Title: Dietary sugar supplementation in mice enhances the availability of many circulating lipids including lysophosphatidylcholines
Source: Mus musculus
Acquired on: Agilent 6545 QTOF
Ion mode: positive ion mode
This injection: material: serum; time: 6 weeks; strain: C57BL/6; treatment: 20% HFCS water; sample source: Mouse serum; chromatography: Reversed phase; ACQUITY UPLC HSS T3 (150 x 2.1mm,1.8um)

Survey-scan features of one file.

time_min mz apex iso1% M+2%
23.93 207.2 5.3e2 - -
23.93 187.1 4.0e2 - -
23.93 440.4 3.6e2 - -
23.93 150.1 3.2e2 - -
23.93 215.2 1.7e3 - -
23.93 303.2 1.5e3 - -
23.93 217.2 1.5e3 - -
23.93 229.2 1.4e3 - -
23.93 247.2 1.3e3 - -
23.93 193.2 1.3e3 - -
23.93 233.2 1.1e3 - -
23.93 219.2 1.1e3 - -
23.93 151.1 8.5e2 - -
23.93 1039.9 7.4e2 59 -
23.93 159.1 6.4e2 - -
23.93 261.3 6.1e2 - -
23.93 235.2 4.4e2 - -
23.93 255.2 3.6e2 - -
23.93 299.3 3.4e2 - -
23.93 936.6 3.2e2 - -
23.94 259.2 1.5e3 23 -
23.94 855.7 1.5e3 56 -
23.94 386.4 8.8e2 - -
23.94 221.2 6.8e2 - -
23.94 313.3 6.3e2 - -
23.94 285.3 5.1e2 - -
23.94 792.6 3.2e2 - -
23.96 897.7 9.2e2 46 -
23.96 909.9 5.5e2 - -
23.98 826.8 8.8e2 - -
23.99 892.7 4.5e2 - -
24.01 859.8 7.6e2 68 -
24.02 943.8 1.6e3 - -
24.02 551.5 7.9e2 - -
24.03 1500.4 8.9e2 79 -
24.03 1498.4 5.9e2 - -
24.03 990.9 4.4e2 - -
24.04 1065.9 3.8e2 - -
24.05 216.2 5.1e2 - -
24.05 204.2 4.1e2 - -
24.05 299.3 3.8e2 - -
24.05 248.2 3.6e2 - -
24.06 151.1 9.8e2 - -
24.06 1499.4 7.0e2 - -
24.06 190.2 3.9e2 - -
24.06 249.3 3.7e2 - -
24.07 162.1 1.4e3 - -
24.07 159.1 5.5e2 - -
24.07 271.2 3.7e2 - -
24.08 287.3 1.4e3 - -
24.08 273.3 1.3e3 - -
24.08 329.2 9.3e2 - -
24.08 191.2 3.3e2 - -
24.08 179.2 9.3e2 - -
24.08 784.7 5.8e2 - -
24.08 187.1 5.4e2 - -
24.08 173.1 4.7e2 - -
24.08 255.2 3.2e2 - -
24.09 751.6 5.0e2 - -
24.10 735.5 1.1e3 59 -
24.10 501.4 5.2e2 - -
24.10 914.8 4.7e2 68 -
24.10 218.2 3.9e2 - -
24.10 484.4 3.9e2 - -
24.11 381.4 1.5e3 35 -
24.11 978.9 9.5e2 - -
24.11 616.5 5.5e2 - -
24.11 660.5 4.7e2 - -
24.11 528.4 4.4e2 - -
24.11 984.9 3.9e2 99 -
24.11 440.4 3.7e2 - -
24.12 1024.9 1.2e3 64 -
24.12 676.6 7.9e2 - -
24.12 572.4 4.8e2 - -
24.12 765.6 3.6e2 - -
24.13 933.8 1.8e3 - -
24.13 838.8 1.3e3 80 -
24.13 908.9 9.3e2 - -
24.13 940.8 5.2e2 67 -
24.13 884.8 3.7e2 - -
24.13 760.5 3.2e2 - -
24.14 895.8 2.0e3 57 -
24.14 367.3 9.4e2 - -
24.14 283.3 8.3e2 - -
24.14 256.3 8.1e2 - -
24.14 707.6 7.5e2 63 -
24.14 869.8 7.3e2 - -
24.14 647.6 6.6e2 - -
24.14 515.4 5.1e2 - -
24.14 922.9 4.7e2 - -
24.14 980.9 4.4e2 88 -
24.14 1038.9 4.3e2 83 -
24.14 338.3 4.2e2 - -
24.14 284.3 3.6e2 - -
24.14 1022.9 3.4e2 - -
24.14 487.4 3.0e2 - -
24.15 669.6 1.8e3 45 -
24.15 1001.9 8.1e2 - -
24.15 303.2 7.2e2 - -
24.15 225.2 4.4e2 - -
